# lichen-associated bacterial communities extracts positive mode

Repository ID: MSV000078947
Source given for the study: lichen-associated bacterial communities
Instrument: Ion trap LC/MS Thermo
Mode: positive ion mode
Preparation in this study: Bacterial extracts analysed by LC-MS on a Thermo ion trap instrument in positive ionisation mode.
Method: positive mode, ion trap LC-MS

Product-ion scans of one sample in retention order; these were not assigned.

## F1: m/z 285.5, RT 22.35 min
256.9(100)
267.0(67)
129.9(51)
240.4(42)
144.7(36)
183.0(24)
252.9(24)
256.1(16)
241.1(16)
239.0(15)
126.0(15)
194.4(14)
169.1(14)
153.8(14)
187.2(12)
282.5(11)
237.6(11)
205.8(10)
132.2(9)
225.2(9)
206.8(9)
270.9(8)
226.8(8)
213.1(8)
109.0(7)
161.2(7)
188.1(6)
125.0(6)
244.7(6)
170.1(6)
266.2(5)
80.1(5)
181.1(5)
155.9(4)

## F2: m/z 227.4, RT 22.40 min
209.1(100)
199.0(94)
86.0(86)
181.0(52)
152.9(19)
210.0(19)
143.1(14)
170.9(14)
182.0(12)
100.0(11)
114.0(10)
199.9(10)
227.1(9)
185.5(8)
158.9(8)
154.2(7)
132.1(6)
211.1(6)
79.0(6)
183.0(5)
208.4(5)
113.0(5)
151.8(5)
71.9(4)

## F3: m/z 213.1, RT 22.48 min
185.0(100)
167.9(61)
184.4(13)
140.0(8)
86.1(7)
71.9(6)

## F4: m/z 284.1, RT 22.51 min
130.1(100)
170.0(26)
132.1(25)
238.8(6)
267.0(6)

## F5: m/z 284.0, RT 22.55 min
130.1(100)
132.1(35)
170.0(34)
266.9(15)
238.7(13)
153.0(8)
129.4(7)
114.9(5)
256.1(4)

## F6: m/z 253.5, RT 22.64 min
234.8(100)
195.8(84)
196.9(76)
210.2(60)
225.0(58)
199.2(57)
205.0(51)
210.9(49)
91.0(38)
174.0(37)
130.8(35)
212.0(34)
181.8(31)
206.9(27)
243.6(25)
220.9(23)
152.2(22)
181.0(20)
161.1(19)
167.2(19)
158.7(19)
194.0(18)
185.8(17)
81.3(17)
184.8(16)
198.0(16)
89.8(15)
214.2(15)
165.9(14)
193.1(13)
217.6(12)
170.9(12)
172.8(12)
192.2(11)
108.0(10)
226.2(10)

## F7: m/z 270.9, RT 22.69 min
252.4(100)
228.1(78)
253.2(69)
226.9(66)
271.1(65)
247.4(54)
183.1(52)
238.3(47)
187.9(47)
213.0(46)
171.2(44)
257.4(43)
214.0(42)
251.2(39)
199.0(37)
220.3(36)
234.2(35)
243.4(34)
190.0(32)
180.8(22)
225.5(22)
80.9(19)
218.7(18)
254.1(17)
160.7(16)
143.2(16)
86.8(16)
263.5(15)
185.0(15)
203.7(14)
127.0(13)
202.8(12)
239.0(12)
235.0(12)
197.7(11)
146.3(10)

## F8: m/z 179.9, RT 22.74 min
151.1(100)
120.0(49)
137.8(39)
164.0(25)
152.1(21)
155.7(19)
122.8(18)
134.1(15)
180.1(12)
109.0(12)
162.1(12)
146.0(9)
120.9(9)
163.1(7)
135.1(7)
71.0(7)
144.9(6)
161.1(6)
94.7(5)
85.0(5)
139.0(5)
70.1(5)
147.0(4)

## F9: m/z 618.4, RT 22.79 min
590.4(100)
618.4(29)
591.3(16)
600.5(9)
505.4(8)
519.3(5)
477.8(5)
561.2(4)
491.2(4)

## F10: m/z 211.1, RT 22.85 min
211.1(100)
183.2(49)
182.5(44)
70.0(26)
194.2(19)
85.9(18)
193.0(9)
138.0(9)
165.7(9)
155.1(7)
100.8(4)
167.0(4)
124.0(4)
119.0(3)
126.9(3)
157.0(2)
167.8(2)
168.8(2)
160.6(2)
195.2(2)
154.4(2)

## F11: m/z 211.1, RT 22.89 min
211.1(100)
183.1(36)
182.3(12)
70.0(11)
194.1(7)
138.0(7)
192.9(6)
86.0(6)
167.0(5)
154.9(4)
165.9(3)
209.4(2)

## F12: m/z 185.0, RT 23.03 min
98.9(100)
68.9(62)
81.0(38)
71.0(19)
68.3(11)
79.0(9)
57.1(6)
86.9(6)

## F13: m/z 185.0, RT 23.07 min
98.9(100)
81.0(45)
68.9(29)
87.0(13)
78.9(11)
71.0(10)
70.3(5)
58.8(4)

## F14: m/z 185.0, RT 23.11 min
98.9(100)
68.9(61)
81.0(40)
87.0(13)
58.9(13)
70.9(12)
79.1(6)

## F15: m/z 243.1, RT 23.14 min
216.1(100)
172.1(99)
199.9(75)
243.2(37)
173.1(14)
174.1(10)
217.2(10)
189.5(10)
217.9(8)
212.7(7)
190.1(6)

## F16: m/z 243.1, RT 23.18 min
172.1(100)
216.1(94)
199.9(75)
189.9(19)
243.1(16)
174.0(11)
201.0(10)
218.0(10)
173.1(10)
217.2(8)
197.0(6)
187.3(4)
225.1(4)

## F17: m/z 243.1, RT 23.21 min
216.2(100)
172.0(89)
199.9(63)
243.1(43)
174.1(17)
218.0(16)
189.8(10)
199.2(8)
201.1(7)
173.2(5)

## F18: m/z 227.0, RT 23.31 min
85.9(100)
209.0(53)
199.1(52)
180.9(32)
182.0(18)
198.4(16)
210.1(15)
152.7(9)
170.9(6)
184.2(6)
100.0(5)
135.9(5)
96.1(4)

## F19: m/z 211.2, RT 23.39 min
183.0(100)
86.0(27)
69.9(25)
194.1(16)
138.0(14)
154.9(11)
193.1(10)
126.8(6)
133.0(6)
182.0(5)

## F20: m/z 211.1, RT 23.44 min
183.0(100)
69.9(35)
86.0(21)
194.1(20)
192.9(16)
138.1(13)
154.9(13)
166.0(9)
127.0(6)
167.2(4)

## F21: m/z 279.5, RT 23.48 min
204.7(100)
279.6(85)
261.2(78)
250.6(66)
148.9(61)
222.9(52)
220.9(48)
180.2(42)
262.2(40)
252.3(39)
255.7(33)
212.1(32)
166.9(27)
202.1(22)
217.6(22)
170.1(21)
268.8(20)
195.3(20)
233.9(20)
148.1(20)
243.4(17)
98.9(16)
260.6(16)
169.0(15)
175.8(15)
234.9(14)
170.7(14)
257.1(13)
235.9(11)
233.0(11)
221.8(11)
203.7(11)
238.7(8)
277.0(8)
161.1(7)
81.7(7)

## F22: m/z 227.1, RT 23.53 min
86.0(100)
199.1(86)
208.9(61)
181.0(56)
136.0(25)
226.9(25)
154.2(25)
218.2(21)
153.0(20)
117.0(20)
198.3(20)
182.1(18)
100.2(17)
158.8(14)
210.1(12)
194.5(10)
190.6(9)
171.0(7)
207.9(7)
180.0(7)
220.6(5)
192.9(5)
114.1(5)
167.5(5)
200.3(4)

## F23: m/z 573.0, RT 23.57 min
537.5(100)
555.0(62)
552.1(52)
554.2(48)
487.2(45)
573.3(44)
270.8(42)
347.0(32)
526.6(30)
504.6(28)
456.8(26)
385.2(24)
483.9(23)
242.4(23)
270.1(22)
279.5(20)
481.8(18)
513.3(18)
544.3(18)
531.6(18)
406.6(17)
420.5(15)
501.2(13)
368.9(13)
351.6(11)
527.3(11)
458.1(9)
529.3(9)
446.2(8)
400.4(7)
514.1(7)
511.9(7)
572.7(6)
426.8(6)
490.3(5)

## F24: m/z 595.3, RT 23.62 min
577.2(100)
492.5(47)
567.2(37)
508.2(34)
484.0(32)
385.0(20)
466.1(19)
533.2(16)
504.7(14)
434.5(12)
536.6(6)
547.4(6)
507.2(6)
171.0(5)
477.9(5)

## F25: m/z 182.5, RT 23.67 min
159.6(100)
158.8(56)
141.8(32)
155.0(31)
164.0(22)
164.9(21)
182.1(18)
128.9(16)
105.2(14)
158.1(14)
111.2(13)
139.9(12)
86.1(11)
138.2(11)
146.6(11)
127.2(10)
54.9(8)
71.7(7)
169.4(7)
149.8(7)
125.1(7)
173.1(6)
154.0(6)
165.7(6)
133.1(5)
170.6(5)
167.5(4)
97.1(4)

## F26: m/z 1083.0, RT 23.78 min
859.2(100)
865.3(27)
1053.3(20)
907.1(12)

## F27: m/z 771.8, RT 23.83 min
753.4(100)
754.2(73)
634.8(60)
713.3(50)
532.8(38)
743.0(34)
703.0(34)
600.8(29)
709.5(25)
599.8(20)
740.7(19)
685.4(19)
493.1(18)
722.0(17)
587.7(17)
704.0(16)
614.8(16)
448.8(14)
701.0(11)
412.8(10)
708.3(10)
581.9(8)
727.9(7)
602.1(7)
564.1(6)
500.6(5)
713.9(4)

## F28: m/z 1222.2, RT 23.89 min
1090.0(100)
990.0(42)
878.0(28)
867.2(14)
778.3(13)
1222.5(12)
765.8(10)
978.8(8)
977.9(7)
969.7(7)
878.9(6)
1091.6(6)
991.2(6)
551.6(6)
970.3(6)
553.8(5)
1154.1(4)

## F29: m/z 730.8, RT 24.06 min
712.3(100)
631.1(74)
560.9(60)
672.8(38)
666.8(38)
683.4(33)
558.1(33)
693.8(31)
702.5(31)
592.2(30)
594.9(28)
662.9(27)
568.1(24)
661.6(23)
601.8(21)
533.0(20)
366.2(18)
645.7(17)
321.0(16)
687.2(16)
697.1(15)
587.4(11)
671.6(10)
391.1(8)
674.2(7)
548.0(6)
599.8(5)

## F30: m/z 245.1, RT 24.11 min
120.0(100)
217.0(86)
70.1(32)
245.3(14)
200.0(12)
133.2(7)
161.1(7)
172.1(6)
227.0(6)
228.1(6)
188.9(5)

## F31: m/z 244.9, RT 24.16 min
217.1(100)
120.1(89)
70.0(16)
198.1(15)
226.9(12)
199.8(11)
188.6(10)
245.2(10)
209.8(8)
225.9(7)
69.0(7)
230.3(6)
202.3(5)
228.0(5)
131.1(4)

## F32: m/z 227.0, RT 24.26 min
199.0(100)
209.1(72)
85.9(62)
180.9(28)
182.0(20)
158.7(19)
152.8(15)
210.1(13)
170.8(11)
100.1(10)
68.1(9)
70.0(8)
116.7(6)
227.0(6)
197.9(6)
202.9(5)
208.5(5)
214.3(4)
95.9(4)

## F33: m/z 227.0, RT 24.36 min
182.0(100)
199.0(97)
86.0(55)
209.0(54)
181.0(35)
210.1(32)
158.5(22)
153.0(16)
100.1(12)
144.0(10)
142.8(10)
170.9(9)
210.9(8)
85.3(7)
166.2(6)
114.1(6)
136.0(5)
227.1(5)
212.2(5)
141.7(5)

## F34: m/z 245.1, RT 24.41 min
120.0(100)
217.1(62)
245.3(61)
69.9(29)
216.4(17)
185.4(12)
130.0(9)
227.0(9)
202.0(8)
203.5(7)
215.5(7)
200.0(6)
212.6(6)
228.1(6)
131.0(6)
143.2(5)
208.8(5)
154.2(5)
161.1(5)
178.0(4)
233.1(4)

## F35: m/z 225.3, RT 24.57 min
225.2(100)
182.2(13)
183.1(4)
164.8(4)
197.0(3)
121.0(2)
181.2(1)
207.0(1)
93.0(1)
165.8(1)
193.0(1)
196.1(1)
180.0(1)
78.9(1)
121.9(1)
208.0(1)
174.8(1)
184.2(1)
141.0(1)

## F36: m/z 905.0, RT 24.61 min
819.7(100)
716.8(59)
859.5(48)
313.8(46)
868.4(41)
729.2(35)
802.1(33)
875.6(32)
791.3(32)
789.5(30)
854.9(29)
726.6(28)
843.7(28)
842.3(27)
861.8(26)
667.7(25)
858.7(24)
837.2(19)
809.0(19)
792.0(18)
836.0(17)
886.1(16)
612.2(15)
693.8(12)
788.9(10)
821.6(10)
636.1(10)
618.2(10)
632.9(9)
741.2(9)
768.4(9)
372.6(8)
834.6(8)
710.6(8)
847.9(5)

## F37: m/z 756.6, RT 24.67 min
738.1(100)
659.1(58)
652.5(50)
715.4(46)
455.3(34)
518.0(30)
699.1(26)
739.4(25)
611.0(24)
671.4(21)
499.2(20)
609.2(20)
683.5(16)
238.6(16)
737.4(15)
680.5(13)
406.2(9)
729.8(9)
653.4(7)
501.3(7)
620.6(7)
636.0(6)
543.5(5)
672.4(5)

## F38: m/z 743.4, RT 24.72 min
725.4(100)
715.6(85)
743.5(83)
713.3(48)
726.5(41)
714.7(32)
685.7(18)
697.8(13)
716.4(11)
674.6(11)
606.8(9)
599.8(6)
626.2(6)
684.6(5)
645.8(5)
706.7(5)
708.4(5)
644.2(5)
700.1(4)
632.2(4)
628.7(4)

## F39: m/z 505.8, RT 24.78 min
476.7(100)
307.2(90)
477.6(80)
353.3(79)
440.9(72)
489.6(60)
478.4(56)
357.1(52)
460.0(51)
447.4(46)
381.0(38)
463.8(38)
252.9(37)
431.2(34)
503.2(34)
325.0(34)
461.9(32)
438.0(28)
459.1(28)
367.6(27)
318.1(26)
334.4(21)
486.8(21)
343.5(20)
322.2(19)
406.4(18)
482.1(16)
428.9(13)
470.4(11)
449.6(10)
451.1(9)
363.6(7)
389.3(6)
323.1(4)

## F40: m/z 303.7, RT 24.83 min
303.7(100)
280.7(39)
275.0(37)
244.8(27)
257.0(23)
276.0(22)
203.0(17)
232.2(15)
237.2(13)
261.0(12)
213.9(11)
297.4(11)
133.1(10)
284.9(9)
286.1(9)
165.7(9)
183.5(9)
251.0(8)
193.0(8)
172.8(7)
163.2(7)
212.2(7)
289.9(7)
279.6(7)
230.1(6)
199.4(6)
197.6(6)
259.4(5)
298.1(5)
135.2(5)
131.1(5)
267.8(5)
294.8(5)
231.0(5)
272.0(5)
87.0(4)
